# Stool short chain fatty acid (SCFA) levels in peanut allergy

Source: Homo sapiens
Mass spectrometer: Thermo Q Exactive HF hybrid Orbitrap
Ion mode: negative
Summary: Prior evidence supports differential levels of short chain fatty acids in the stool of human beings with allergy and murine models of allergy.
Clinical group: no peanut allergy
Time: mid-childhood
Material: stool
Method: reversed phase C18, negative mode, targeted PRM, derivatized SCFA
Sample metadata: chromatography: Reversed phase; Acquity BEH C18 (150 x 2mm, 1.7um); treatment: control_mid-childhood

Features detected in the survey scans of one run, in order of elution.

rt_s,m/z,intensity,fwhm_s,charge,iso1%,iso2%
468,192.9283,1.1e5,70,-,-,-
469,215.0094,4.3e4,5,-,-,-
469,265.9258,1.5e5,3,1,7,13
471,284.0712,2.8e4,3,-,-,-
471,302.1821,2.7e4,3,-,-,-
471,252.0989,7.1e4,3,1,12,-
473,476.1791,4.0e4,2,1,21,-
474,327.1274,4.0e4,11,-,-,-
474,250.1025,2.9e4,3,1,16,-
477,201.1127,1.2e5,10,-,-,-
478,173.9956,3.9e4,3,-,-,-
479,277.0467,8.4e4,3,1,14,-
480,220.0725,5.3e4,3,1,12,-
482,215.0095,4.0e4,2,-,-,-
482,376.1517,4.7e4,5,1,29,-
484,343.1587,7.1e4,22,-,-,-
484,226.1702,3.5e4,2,-,-,-
484,228.1253,6.4e4,4,-,-,-
484,313.1118,5.9e4,4,-,-,-
484,201.1127,4.9e4,4,-,-,-
484,349.9722,3.5e4,5,-,-,-
484,206.9723,1.7e5,69,-,-,-
484,339.0877,3.2e4,3,-,-,-
484,351.9693,3.2e4,4,-,-,-
485,293.0948,4.0e5,4,1,15,-
485,438.0173,2.2e5,4,1,15,-
485,370.0298,1.5e5,4,-,-,-
485,315.1392,7.9e4,4,-,-,-
485,360.0012,6.1e4,4,-,-,-
485,209.1118,4.3e4,4,-,-,-
485,325.0037,3.5e4,5,-,-,-
485,264.0781,3.2e4,4,-,-,-
485,308.9164,2.6e4,28,-,-,-
485,225.1068,8.9e7,4,1,11,1
485,261.0839,7.6e6,4,1,11,34
485,288.1030,1.4e6,5,1,11,-
485,226.1042,8.0e5,4,1,12,8
485,451.2221,6.3e5,3,1,22,2
485,271.1129,5.0e5,4,1,11,-
485,487.1988,3.0e5,3,1,23,36
